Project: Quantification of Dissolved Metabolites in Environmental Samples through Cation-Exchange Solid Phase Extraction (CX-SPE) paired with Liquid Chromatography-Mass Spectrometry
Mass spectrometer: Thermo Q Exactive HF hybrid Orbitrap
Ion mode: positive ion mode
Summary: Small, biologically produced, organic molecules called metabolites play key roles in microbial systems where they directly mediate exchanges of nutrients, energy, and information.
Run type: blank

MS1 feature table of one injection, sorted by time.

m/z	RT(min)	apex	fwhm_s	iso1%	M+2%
532.721	10.62	1.4e4	6	-	-
469.705	10.64	3.3e4	20	-	-
475.705	10.64	2.5e4	59	-	-
173.129	10.64	2.3e4	16	-	-
98.097	10.64	1.9e4	58	-	-
250.178	10.64	1.8e4	37	-	-
452.322	10.64	1.8e4	36	-	-
275.277	10.64	1.8e4	92	-	-
86.097	10.64	1.5e4	15	-	-
448.193	10.66	3.7e4	65	49	-
336.326	10.66	2.4e4	135	-	-
340.042	10.66	2.2e4	13	-	-
515.988	10.66	1.9e4	21	-	-
133.063	10.66	1.8e4	5	-	-
198.185	10.66	1.7e4	11	-	-
678.996	10.66	1.6e4	35	-	-
126.103	10.67	1.3e5	106	-	-
371.092	10.67	1.9e4	53	-	-
403.594	10.67	1.8e4	8	-	-
106.053	10.69	4.4e4	34	-	-
108.081	10.69	1.8e4	87	-	-
93.034	10.69	1.7e4	15	-	-
139.098	10.72	2.6e4	19	-	-
183.124	10.72	1.8e4	9	-	-
184.170	10.72	1.5e4	55	-	-
229.199	10.72	1.5e4	23	-	-
447.691	10.74	7.3e4	89	-	-
397.974	10.74	1.8e4	67	-	-
411.260	10.74	1.7e4	12	-	-
302.305	10.74	1.6e4	48	-	-
407.050	10.74	1.5e4	5	-	-
152.071	10.74	1.5e4	6	-	-
118.117	10.74	1.5e4	8	-	-
313.996	10.75	1.8e4	100	-	-
166.975	10.77	8.5e4	175	-	-
167.154	10.77	1.9e4	74	-	-
338.870	10.77	1.9e4	10	-	-
315.300	10.77	1.8e4	10	-	-
515.988	10.77	1.7e4	71	-	-
137.107	10.77	1.6e4	39	-	-
84.081	10.77	1.5e4	8	-	-
68.050	10.78	1.8e4	54	-	-
133.062	10.82	2.1e4	17	-	-
448.692	10.82	1.8e4	9	-	-
149.060	10.82	1.4e4	22	-	-
132.077	10.83	2.2e4	15	-	-
153.113	10.83	2.0e4	8	-	-
175.098	10.83	2.0e4	24	-	-
74.080	10.83	1.9e4	21	-	-
88.087	10.83	1.8e4	10	-	-
86.072	10.83	1.7e4	15	-	-
135.055	10.83	1.6e4	62	-	-
90.055	10.86	1.1e5	13	-	-
61.042	10.86	1.5e4	16	-	-
195.040	10.88	1.6e4	7	-	-
141.066	10.89	1.1e5	13	-	-
175.071	10.89	1.9e4	15	-	-
369.101	10.89	1.9e4	11	-	-
233.124	10.91	2.7e4	9	-	-
266.173	10.91	2.0e4	182	-	-
147.076	10.93	2.2e4	36	-	-
398.000	10.93	1.4e4	6	-	-
152.034	10.96	1.8e4	13	-	-
421.173	10.96	1.6e4	23	-	-
133.064	10.99	2.1e4	53	-	-
229.199	10.99	1.7e4	21	-	-
130.050	10.99	1.5e4	25	-	-
97.065	10.99	1.5e4	42	-	-
140.034	11.01	3.2e4	32	-	-
134.081	11.04	1.6e4	28	-	-
152.071	11.06	1.5e4	26	-	-
274.996	11.07	2.2e4	7	-	-
170.129	11.07	1.5e4	18	-	-
315.300	11.09	1.5e4	54	-	-
179.065	11.10	4.0e4	117	-	-
218.045	11.15	1.6e4	12	-	-
276.895	11.15	1.6e4	39	-	-
150.091	11.15	1.5e4	94	-	-
139.098	11.17	2.2e4	9	-	-
149.060	11.17	1.6e4	26	-	-
239.149	11.18	1.5e4	107	-	-
136.022	11.20	5.5e4	57	-	-
158.092	11.20	2.3e4	9	-	-
112.040	11.20	2.1e4	117	-	-
86.072	11.20	1.7e4	87	-	-
169.097	11.20	1.6e4	53	-	-
245.079	11.25	4.8e4	263	-	-
132.077	11.25	3.6e4	13	-	-
106.050	11.28	4.2e4	12	-	-
224.100	11.28	2.2e4	209	-	-
421.200	11.28	1.6e4	18	-	-
98.985	11.28	1.4e4	25	-	-
397.398	11.30	2.1e4	82	-	-
397.020	11.37	1.3e5	21	15	-
453.015	11.37	6.1e4	20	-	-
431.033	11.37	5.3e4	19	-	-
352.059	11.37	5.1e4	20	-	-
564.144	11.37	3.8e4	16	-	-
586.125	11.37	2.4e4	23	-	-
233.112	11.37	1.8e4	74	-	-
608.107	11.38	2.7e4	20	-	-
175.098	11.40	1.7e4	41	-	-
159.031	11.40	1.6e4	15	-	-
170.129	11.41	1.6e4	15	-	-
84.081	11.41	1.5e4	5	-	-
77.039	11.41	1.4e4	35	-	-
141.047	11.43	6.2e4	30	-	-
474.997	11.43	4.5e4	22	-	-
114.103	11.45	2.0e4	14	-	-
454.978	11.45	1.5e4	18	-	-
419.001	11.46	4.0e4	21	-	-
536.165	11.46	1.7e4	26	-	-
412.993	11.46	1.7e4	32	-	-
137.071	11.46	1.5e4	83	-	-
214.984	11.46	1.5e4	11	-	-
416.373	11.46	1.5e4	41	-	-
213.094	11.49	3.7e4	23	-	-
291.069	11.49	2.1e4	77	-	-
413.266	11.51	1.5e4	89	-	-
466.991	11.53	1.8e4	45	-	-
126.970	11.53	1.6e4	26	-	-
210.998	11.53	1.5e4	10	-	-
181.170	11.53	1.5e4	24	-	-
106.053	11.61	4.3e4	58	-	-
139.098	11.62	2.1e4	26	-	-
150.112	11.64	1.5e4	26	-	-
146.092	11.67	6.1e4	16	-	-
279.903	11.67	2.0e4	73	-	-
137.107	11.69	1.7e4	34	-	-
90.055	11.74	1.1e5	13	-	-
131.162	11.74	2.2e4	53	-	-
349.994	11.75	1.5e4	29	-	-
76.040	11.78	5.4e4	18	-	-
148.060	11.78	3.8e4	35	-	-
280.900	11.78	1.6e4	79	-	-
103.051	11.82	7.1e4	9	-	-
365.106	11.83	7.1e4	50	16	-
360.150	11.83	3.2e4	69	-	-
432.238	11.83	1.8e4	248	-	-
353.207	11.83	1.5e4	43	-	-
133.063	11.93	2.3e4	7	-	-
399.891	11.93	2.2e4	68	-	-
213.094	12.00	3.2e4	24	-	-
338.870	12.00	2.2e4	71	-	-
97.051	12.00	1.5e4	18	-	-
108.045	12.00	1.5e4	18	-	-
300.885	12.01	6.6e4	98	-	-
112.062	12.01	5.6e4	15	-	-
120.056	12.01	2.7e4	18	-	-
136.076	12.01	1.7e4	131	-	-
401.887	12.01	1.7e4	59	-	-
184.920	12.01	1.6e4	19	-	-
84.081	12.03	1.5e4	44	-	-
198.085	12.05	1.4e4	15	-	-
356.881	12.06	3.9e4	70	-	-
176.103	12.06	3.7e4	25	-	-
120.081	12.06	1.6e4	19	-	-
106.065	12.06	1.5e4	9	-	-
218.936	12.08	8.3e4	89	-	-
240.918	12.08	3.7e4	74	-	-
134.045	12.08	2.9e4	18	-	-
378.863	12.08	2.6e4	61	-	-
178.009	12.08	1.7e4	11	-	-
138.055	12.08	1.5e4	21	-	-
400.887	12.09	6.4e4	95	-	-
322.867	12.09	2.4e4	67	-	-
396.916	12.09	2.1e4	99	-	-
438.829	12.09	1.7e4	38	-	-
474.894	12.09	1.5e4	40	-	-
161.128	12.13	4.7e4	164	-	-
276.895	12.13	2.3e4	66	-	-
278.903	12.15	1.2e5	104	-	-
274.996	12.16	3.7e4	10	-	-
466.990	12.16	1.6e4	14	-	-
108.081	12.16	1.5e4	26	-	-
250.178	12.16	1.5e4	115	-	-
294.952	12.18	7.2e4	207	-	-
347.138	12.18	4.4e4	12	-	-
335.978	12.18	2.2e4	140	-	-
230.150	12.18	2.0e4	216	-	-
304.899	12.18	1.7e4	51	-	-
316.023	12.18	1.5e4	9	-	-
422.869	12.18	1.5e4	58	-	-
452.322	12.18	1.4e4	121	-	-
355.934	12.19	1.9e4	37	-	-
242.223	12.19	1.9e4	65	-	-
103.956	12.19	1.8e4	188	-	-
93.034	12.19	1.6e4	180	-	-
70.041	12.19	1.5e4	19	-	-
133.064	12.21	2.2e4	115	-	-
140.959	12.23	7.2e4	136	-	-
201.033	12.23	6.1e4	12	-	-
157.949	12.23	5.9e4	10	-	-
148.926	12.23	4.6e4	10	-	-
369.037	12.23	1.9e4	10	-	-
106.053	12.26	3.7e4	17	-	-
382.877	12.28	2.4e4	75	-	-
96.958	12.34	1.5e4	40	-	-
102.067	12.36	5.9e4	5	-	-
130.098	12.36	2.6e4	6	-	-
